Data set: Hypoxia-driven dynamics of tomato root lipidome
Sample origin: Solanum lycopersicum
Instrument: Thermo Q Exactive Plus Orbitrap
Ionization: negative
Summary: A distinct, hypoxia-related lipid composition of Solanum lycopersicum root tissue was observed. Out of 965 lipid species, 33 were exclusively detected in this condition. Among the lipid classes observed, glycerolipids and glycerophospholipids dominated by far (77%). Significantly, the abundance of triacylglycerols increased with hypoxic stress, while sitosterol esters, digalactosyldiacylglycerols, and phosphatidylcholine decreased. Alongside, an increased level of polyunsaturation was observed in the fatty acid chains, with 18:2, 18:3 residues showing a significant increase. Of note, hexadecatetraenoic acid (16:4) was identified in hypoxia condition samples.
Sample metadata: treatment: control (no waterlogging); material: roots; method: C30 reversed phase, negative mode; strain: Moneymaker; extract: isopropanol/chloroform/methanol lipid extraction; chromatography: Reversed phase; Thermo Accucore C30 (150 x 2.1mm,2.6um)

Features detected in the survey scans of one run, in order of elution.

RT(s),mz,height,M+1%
1986,130.928,7.6e4,-
1993,134.893,5.8e5,-
1993,113.023,2.7e5,-
1997,112.980,2.8e5,-
2002,134.893,5.5e5,-
2002,113.023,2.6e5,-
2002,103.039,2.2e5,6
2003,113.022,2.0e5,-
2008,112.980,2.4e5,-
2008,112.945,2.3e5,-
2011,113.023,2.7e5,-
2013,100.925,1.3e5,-
2016,112.946,2.1e5,-
2019,134.893,5.7e5,-
2019,112.980,2.6e5,-
2024,113.023,2.8e5,-
2029,112.945,2.2e5,-
2034,134.893,5.2e5,-
2035,112.980,2.6e5,-
2036,112.989,2.3e5,-
2036,114.988,1.7e5,-
2036,272.019,1.2e5,-
2039,112.980,2.5e5,-
2045,103.039,1.7e5,-
2051,134.893,4.9e5,-
2051,188.887,8.0e4,-
2053,112.946,2.5e5,-
2053,113.022,1.0e5,-
2058,113.023,2.7e5,-
2059,103.039,1.9e5,-
2061,134.893,5.2e5,-
2061,117.935,3.9e5,-
2062,112.980,2.7e5,-
2065,112.945,2.4e5,-
2075,112.946,2.4e5,-
2081,113.024,1.9e5,-
2083,112.972,6.6e4,-
2084,113.023,2.6e5,-
2085,112.947,8.0e4,-
2086,112.980,3.0e5,-
2087,134.893,4.8e5,-
2092,113.024,2.5e5,-
2095,112.981,2.3e5,-
2102,113.022,2.6e5,-
2104,160.892,8.5e4,-
2106,112.980,2.5e5,-
2108,113.023,2.9e5,-
2109,112.945,2.1e5,-
2113,116.919,3.8e5,-
2113,112.980,2.7e5,-
2115,134.893,5.0e5,-
2118,113.024,2.1e5,-
2119,150.888,7.6e4,-
2122,112.945,2.4e5,-
2123,134.893,4.7e5,-
2124,113.023,2.8e5,-
2127,112.980,2.6e5,-
2135,134.893,4.4e5,-
2136,112.946,2.4e5,-
2140,113.023,2.3e5,-
2142,113.024,2.2e5,-
2148,113.023,2.5e5,-
2148,112.944,7.4e4,-
2150,134.893,4.6e5,-
2151,112.946,2.1e5,-
2151,122.023,6.7e4,-
2152,112.980,2.7e5,-
2157,117.935,3.9e5,-
2158,112.991,6.5e4,-
2159,113.023,2.7e5,-
2163,112.980,2.7e5,-
2164,113.023,2.5e5,-
2170,134.893,4.9e5,-
2171,116.919,3.4e5,-
2173,112.946,2.3e5,-
2179,117.935,3.7e5,-
2179,158.990,1.0e5,-
2181,113.023,2.7e5,-
2183,112.980,2.6e5,-
2189,113.023,2.6e5,-
2195,112.946,2.5e5,-
2196,112.980,2.7e5,-
2200,134.893,4.2e5,-
2201,112.987,2.4e5,-
2203,150.888,6.6e4,-
2207,112.944,1.9e5,-
2208,113.023,2.7e5,-
2210,117.935,3.3e5,-
2211,113.024,2.1e5,-
2212,134.893,4.2e5,-
2214,112.946,2.6e5,-
2217,112.945,2.0e5,-
2219,117.935,3.7e5,-
2220,112.980,2.7e5,-
2221,113.023,2.8e5,-
2223,134.893,4.2e5,-
2224,112.981,2.8e5,-
2228,188.887,7.6e4,-
2229,134.893,4.0e5,-
2229,112.988,2.8e5,-
2229,112.981,2.0e5,-
2230,119.106,1.1e5,-
2237,113.023,2.6e5,-
2239,116.919,3.6e5,-
2239,114.988,1.8e5,-
2240,112.980,2.9e5,-
2240,112.946,1.9e5,-
2241,112.981,2.2e5,-
2244,103.039,2.0e5,-
2246,112.945,2.4e5,-
2249,134.893,4.0e5,-
2254,113.023,2.8e5,-
2256,112.980,2.6e5,-
2257,459.886,8.0e4,-
2257,150.888,6.7e4,-
2258,112.980,2.5e5,-
2258,113.024,2.0e5,-
2265,112.946,2.4e5,-
2265,112.980,2.7e5,-
2273,113.023,2.7e5,-
2274,101.932,7.6e4,-
2275,112.980,2.7e5,-
2275,520.910,2.1e5,-
2277,150.888,6.8e4,-
2279,113.024,2.7e5,-
2280,134.893,4.0e5,-
2283,112.980,2.4e5,-
2283,112.945,2.3e5,-
2289,113.023,2.6e5,-
2293,112.980,2.6e5,-
2293,112.946,2.4e5,-
2293,103.039,1.8e5,-
2297,113.023,2.8e5,-
2298,112.981,2.5e5,-
2298,100.945,1.4e5,-
2298,134.893,4.4e5,-
2298,112.945,2.3e5,-
2298,138.018,1.7e5,-
2301,113.925,2.4e5,-
2302,233.930,4.4e5,-
2302,232.930,2.4e5,-
2302,235.931,2.4e5,-
2302,235.926,1.8e5,-
2302,204.940,1.7e5,-
2302,249.978,1.1e5,-
2302,198.941,9.8e4,-
2302,137.034,7.4e4,-
2302,187.941,6.3e4,-
2302,203.940,6.2e4,-
2303,234.929,4.7e5,-
2303,230.931,3.9e5,-
2303,238.932,3.0e5,-
2303,452.923,1.6e5,-
2303,176.912,1.4e5,-
2303,202.939,1.3e5,-
2303,201.940,1.2e5,-
2303,206.942,7.3e4,-
2303,200.939,7.3e4,-
2305,128.958,4.5e5,-
2305,260.916,3.1e5,-
2305,328.904,1.7e5,-
2305,329.902,1.6e5,-
2305,262.912,1.4e5,-
2305,264.934,1.2e5,-
2305,127.036,9.3e4,-
2305,157.011,7.8e4,-
2305,396.891,7.4e4,-
2305,332.922,7.3e4,-
2305,196.946,6.7e4,-
2307,261.914,3.9e5,-
2307,101.923,1.2e5,-
2307,118.931,1.1e5,-
2307,115.915,9.4e4,-
2307,343.995,9.2e4,-
2307,226.962,7.4e4,-
2308,162.892,2.2e5,-
2308,161.893,1.0e5,-
2308,160.990,8.9e4,-
2308,164.894,8.8e4,-
2310,218.877,5.4e5,-
2310,221.878,5.2e5,-
2310,224.880,5.2e5,-
2310,190.888,3.9e5,-
2310,187.888,2.4e5,-
2310,184.889,2.2e5,-
2310,188.887,2.1e5,-
2310,312.836,2.1e5,22
2310,160.892,1.7e5,-
2310,156.894,1.6e5,-
2310,192.890,1.4e5,-
2310,159.893,1.4e5,-
2310,189.888,1.2e5,-
2310,236.083,1.2e5,-
2310,186.887,1.2e5,-
2310,158.892,8.7e4,-
2312,334.855,2.3e5,-
2312,144.916,9.1e4,-
2313,101.932,4.5e5,-
2313,100.924,4.3e5,-
2313,336.856,3.9e5,16
